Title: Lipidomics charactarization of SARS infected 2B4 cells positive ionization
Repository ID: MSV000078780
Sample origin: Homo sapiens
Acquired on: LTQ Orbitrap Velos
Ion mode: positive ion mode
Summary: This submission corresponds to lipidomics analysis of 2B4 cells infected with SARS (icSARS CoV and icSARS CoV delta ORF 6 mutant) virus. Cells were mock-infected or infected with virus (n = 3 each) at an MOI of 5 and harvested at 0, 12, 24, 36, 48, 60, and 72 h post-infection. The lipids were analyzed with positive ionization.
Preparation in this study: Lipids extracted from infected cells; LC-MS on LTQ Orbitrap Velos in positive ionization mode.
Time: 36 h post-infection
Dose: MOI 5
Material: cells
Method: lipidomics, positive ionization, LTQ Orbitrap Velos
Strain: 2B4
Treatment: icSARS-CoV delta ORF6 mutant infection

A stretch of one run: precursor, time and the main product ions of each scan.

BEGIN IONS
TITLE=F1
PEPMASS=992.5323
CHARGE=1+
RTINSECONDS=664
552.158 9
633.251 7
667.594 6
683.524 7
845.595 9
855.360 6
912.764 9
934.768 6
938.693 8
946.287 7
947.714 6
949.346 17
956.265 21
957.475 100
962.582 6
974.486 45
975.227 12
975.969 6
END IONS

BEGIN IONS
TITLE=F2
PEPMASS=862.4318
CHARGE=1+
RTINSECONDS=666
448.396 10
545.366 10
580.523 8
602.613 21
607.365 20
651.795 14
677.672 100
757.574 8
763.198 8
774.327 8
775.510 19
778.732 8
788.582 17
818.661 8
826.893 18
827.508 48
844.478 29
845.519 41
END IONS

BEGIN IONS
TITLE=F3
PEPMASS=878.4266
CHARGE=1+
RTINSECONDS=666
567.502 22
577.648 48
627.441 22
650.462 26
693.588 25
756.770 18
760.561 20
772.438 14
773.501 28
791.724 42
802.578 16
822.416 28
834.431 17
835.282 23
842.324 26
843.438 100
860.364 78
861.552 100
END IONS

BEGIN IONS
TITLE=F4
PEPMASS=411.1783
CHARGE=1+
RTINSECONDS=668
105.038 3
111.009 10
119.036 2
132.996 100
201.061 3
215.057 2
243.057 30
261.089 31
277.057 9
365.256 2
375.238 4
376.234 1
383.219 1
392.296 7
393.214 20
394.243 4
END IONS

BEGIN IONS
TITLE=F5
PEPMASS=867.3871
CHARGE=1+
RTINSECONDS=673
437.156 48
438.056 2
453.166 100
585.717 3
607.589 2
627.585 2
656.648 1
682.576 5
780.470 2
807.495 2
811.383 2
821.447 3
823.562 2
831.508 2
832.521 2
835.424 2
849.403 13
850.419 5
END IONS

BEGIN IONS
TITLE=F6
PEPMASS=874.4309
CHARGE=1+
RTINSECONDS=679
283.040 10
559.328 53
592.650 15
606.602 9
613.620 12
614.591 33
675.635 11
689.576 73
723.349 12
738.721 8
741.340 25
765.439 11
773.629 16
787.419 23
838.810 11
839.473 28
856.433 65
857.377 100
END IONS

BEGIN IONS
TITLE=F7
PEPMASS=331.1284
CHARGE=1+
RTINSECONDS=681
83.063 7
175.000 57
181.020 6
227.047 7
231.042 37
249.119 6
253.027 4
267.211 8
271.124 4
275.052 100
285.148 8
287.154 3
289.134 4
295.154 6
303.224 7
312.222 10
313.169 52
314.112 4
END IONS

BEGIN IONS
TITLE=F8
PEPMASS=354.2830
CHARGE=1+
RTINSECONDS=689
103.049 100
119.074 1
175.056 79
337.158 50
END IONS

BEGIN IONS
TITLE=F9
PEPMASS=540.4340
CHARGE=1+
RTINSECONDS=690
210.115 5
227.168 3
239.165 3
260.157 5
277.208 13
295.211 6
296.249 4
313.219 60
314.353 2
331.245 100
361.195 8
402.338 4
419.359 29
420.314 3
437.394 7
505.305 3
522.320 30
523.298 16
END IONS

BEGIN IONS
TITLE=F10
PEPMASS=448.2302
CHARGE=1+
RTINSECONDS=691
239.153 6
314.158 4
336.100 5
337.204 5
357.174 4
377.269 5
388.204 3
392.188 8
402.251 6
404.247 11
412.296 5
413.247 9
429.303 8
430.270 40
431.222 100
432.061 8
438.981 3
439.861 5
END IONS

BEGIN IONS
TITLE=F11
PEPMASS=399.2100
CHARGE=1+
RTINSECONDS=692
119.043 100
120.056 8
129.016 6
133.041 6
249.107 6
261.089 17
263.138 11
279.098 30
299.155 18
329.228 8
339.148 4
343.090 6
353.143 7
363.195 9
367.252 7
371.241 4
381.197 46
382.218 5
END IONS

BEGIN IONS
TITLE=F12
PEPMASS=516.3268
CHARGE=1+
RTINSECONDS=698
249.076 1
293.145 1
305.150 2
309.133 2
337.245 1
373.158 25
375.263 1
387.250 2
443.237 26
453.265 2
457.202 4
460.201 2
470.257 2
481.206 4
498.336 11
499.291 100
499.897 4
507.455 7
END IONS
